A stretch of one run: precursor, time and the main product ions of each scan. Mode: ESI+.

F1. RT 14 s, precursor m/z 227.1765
100.1116:59 117.1384:2 199.0746:2 209.1644:45 227.1749:100

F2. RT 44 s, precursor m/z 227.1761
100.1117:65 209.1645:44 227.1750:100

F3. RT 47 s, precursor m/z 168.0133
130.9815:14 144.9971:100 153.9974:4 168.0125:6

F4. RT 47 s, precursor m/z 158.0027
97.0071:18 106.9913:16 125.0020:100 148.0176:4 158.0026:8

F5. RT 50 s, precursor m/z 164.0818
133.0840:1 164.0814:100

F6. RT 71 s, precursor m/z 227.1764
100.1116:66 209.1644:41 227.1748:100

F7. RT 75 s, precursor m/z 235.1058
111.0532:14 131.9735:2 151.0386:37 175.1480:1 189.0910:2 217.0974:2 217.1230:1 217.1588:1 235.1060:100

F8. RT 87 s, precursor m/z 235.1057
111.0532:15 151.0386:38 175.0861:2 217.0139:1 217.0975:2 217.1569:2 235.1060:100

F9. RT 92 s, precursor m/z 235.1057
111.0532:13 131.9737:2 151.0386:40 175.1116:1 217.0151:2 217.0963:2 217.1225:2 217.1583:2 235.1060:100

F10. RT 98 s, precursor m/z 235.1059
111.0532:15 136.0757:1 151.0386:41 217.0135:1 217.0964:2 217.1595:2 235.1062:100

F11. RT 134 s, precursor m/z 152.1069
152.0487:2 152.0609:11 152.0708:12 152.1067:100 152.1420:3

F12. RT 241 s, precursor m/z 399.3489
88.9788:4 90.8731:4 94.8953:4 112.8633:3 114.9784:3 132.1540:3 136.1774:4 150.1856:4 182.1901:100 188.0828:4 292.0395:4 354.9860:3 360.7895:4

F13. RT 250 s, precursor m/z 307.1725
185.1361:100 186.1395:8 307.1729:70

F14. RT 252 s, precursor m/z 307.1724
185.1362:100 186.1396:8 307.1732:75

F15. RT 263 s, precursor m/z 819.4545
819.4534:100

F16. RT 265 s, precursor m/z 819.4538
819.4534:100

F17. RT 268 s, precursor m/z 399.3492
182.1902:100

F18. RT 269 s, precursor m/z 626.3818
106.9886:37 109.9971:36 124.0043:43 129.9020:40 149.1508:59 182.1892:100 187.8914:36 232.0637:35 290.1157:40 313.2455:39 326.8024:40 415.1635:35 464.1260:40 496.2239:39 530.3492:37

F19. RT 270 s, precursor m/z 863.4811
863.4795:100 863.6869:4

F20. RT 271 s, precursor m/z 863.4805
863.4804:100 863.6208:4 863.6880:4

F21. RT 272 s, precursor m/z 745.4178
745.4171:100

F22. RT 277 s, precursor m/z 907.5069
195.9376:1 907.5054:100

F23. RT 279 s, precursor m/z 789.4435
789.4432:100 789.5671:4 789.6249:3

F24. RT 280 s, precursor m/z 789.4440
789.4424:100 789.5650:4 789.6238:4

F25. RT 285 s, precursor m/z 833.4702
833.4692:100

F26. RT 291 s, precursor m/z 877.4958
877.4948:100 877.7074:3

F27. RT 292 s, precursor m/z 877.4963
877.4950:100

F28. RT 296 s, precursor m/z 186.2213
130.1587:1 186.2211:100

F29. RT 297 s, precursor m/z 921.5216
921.5208:100

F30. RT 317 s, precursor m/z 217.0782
96.0803:1 105.0331:42 157.0410:2 217.0770:100

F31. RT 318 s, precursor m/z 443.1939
241.0735:4 259.0847:47 260.0881:5 277.0598:7 277.0952:100 278.0562:8 278.0984:11 282.1005:5 295.0688:5 300.1110:5 443.1953:13

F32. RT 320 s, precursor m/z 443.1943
259.0846:34 277.0952:100 282.1009:4 295.0675:4 295.1055:6 300.1119:7 443.1878:15

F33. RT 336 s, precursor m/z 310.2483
114.0910:33 137.1322:24 157.0969:20 169.0968:49 180.1380:36 197.1646:19 293.2218:100 310.2455:67

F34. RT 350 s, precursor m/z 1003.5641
231.0833:7 435.2170:5 475.2495:20 476.2480:5 493.2607:46 494.2589:6 533.2926:23 534.2894:6 551.3027:80 552.3055:11 591.3380:9 609.3447:28 610.3396:6 1003.5629:100

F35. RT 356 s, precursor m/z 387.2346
387.2347:100

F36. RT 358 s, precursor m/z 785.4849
57.9272:1 97.9308:1 106.9288:1 107.8861:1 118.9198:1 163.9051:1 194.2349:1 199.1692:1 212.2539:1 289.0490:1 356.9097:1 360.7708:1 363.0100:1 374.7417:1 541.2733:1 785.4846:100

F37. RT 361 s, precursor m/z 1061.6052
146.1676:2 171.8595:2 266.0818:2 281.8715:2 306.7648:2 355.0025:2 380.7291:2 413.8860:2 435.2853:2 448.7599:2 453.1313:2 475.2502:4 493.2599:19 494.2624:3 533.2904:23 533.4010:2 534.2911:6 551.3017:40 552.3040:8 591.3320:12 592.3301:4 609.3431:18 610.3391:3 649.3793:3 927.8211:2 1009.1651:2 1041.7133:2 1061.6027:100

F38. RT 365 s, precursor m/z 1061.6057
66.9881:2 80.8905:1 227.0493:2 269.8485:2 279.3005:2 414.1751:2 424.0652:2 431.4958:2 449.4773:2 460.2730:2 463.8780:2 475.2521:7 482.2583:2 493.2599:19 494.2625:3 533.2914:22 534.2933:3 551.3018:40 552.3076:9 591.3361:11 592.3328:4 609.3433:19 610.3389:5 667.3754:3 685.7767:2 922.6032:2 1042.1954:2 1061.6042:100

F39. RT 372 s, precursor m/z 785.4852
359.2016:1 785.4835:100

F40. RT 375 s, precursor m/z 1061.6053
144.8467:2 272.1094:2 294.3036:3 475.2503:13 476.2514:5 493.2611:27 494.2596:8 533.2913:35 534.2962:9 550.2865:4 551.3018:74 552.3045:20 591.3339:17 609.3436:51 610.3469:18 649.3663:4 667.3791:12 668.3816:4 842.2319:4 887.2701:2 1008.9329:2 1061.6039:100

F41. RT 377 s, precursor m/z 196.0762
164.0699:1 181.1011:1 196.0748:100

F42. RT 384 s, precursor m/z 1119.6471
68.0092:2 86.0544:3 88.1104:3 111.1119:3 114.0060:3 193.1492:3 275.2025:5 428.8103:3 493.2606:10 507.0156:3 533.2920:18 536.2144:3 551.3013:38 552.3077:13 591.3320:20 592.3318:5 609.3438:33 610.3479:11 649.3784:4 650.3731:4 667.3801:7 745.8634:4 764.9116:3 790.8096:3 964.4847:3 981.1586:3 1091.9863:3 1119.6464:100

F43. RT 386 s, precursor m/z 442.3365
431.9991:100

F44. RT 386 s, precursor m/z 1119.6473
72.9527:5 128.8845:5 209.9182:5 252.1306:5 301.1991:5 336.3001:5 414.2650:5 481.6993:5 493.2606:26 494.2590:8 500.9434:5 519.4466:5 533.2928:25 534.2914:7 551.3010:56 552.3078:25 591.3292:28 592.3318:17 601.7287:6 609.3433:42 610.3463:21 649.3672:15 650.3827:6 667.3749:13 772.2578:5 858.9057:5 951.2925:5 1119.6454:100

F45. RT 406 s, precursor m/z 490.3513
430.3305:100

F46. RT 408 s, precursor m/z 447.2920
446.2798:39 447.2911:100

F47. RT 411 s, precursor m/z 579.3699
184.0729:2 459.2910:1 562.3762:1 579.3702:100

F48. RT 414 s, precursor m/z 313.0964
81.0696:1 85.0277:1 109.1008:1 123.0430:1 137.0593:2 151.0753:1 155.0702:1 189.0896:1 203.1063:1 209.1155:1 235.0860:1 253.0846:1 253.1208:1 267.0997:1 267.1357:1 281.0778:1 285.1118:1 285.1493:1 295.0947:1 295.1316:1 295.1684:1 313.0970:100

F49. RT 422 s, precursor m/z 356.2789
58.0626:1 58.0655:9 67.0544:1 81.0694:1 84.0801:2 95.0847:1 109.1004:1 123.1163:13 135.0802:3 140.1429:11 196.1312:1 217.1431:3 296.1287:1 313.1060:1 338.1428:1 338.1763:1 338.2466:1 356.2809:100

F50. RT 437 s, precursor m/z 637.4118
184.0725:1 637.4108:100

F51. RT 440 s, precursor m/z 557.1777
151.0754:3 157.0865:3 279.0925:100 351.1410:8 377.1183:8 477.2486:11

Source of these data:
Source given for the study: environmental samples
Instrument: LTQ Orbitrap Elite
Material: sea spray aerosol on filter
Dataset: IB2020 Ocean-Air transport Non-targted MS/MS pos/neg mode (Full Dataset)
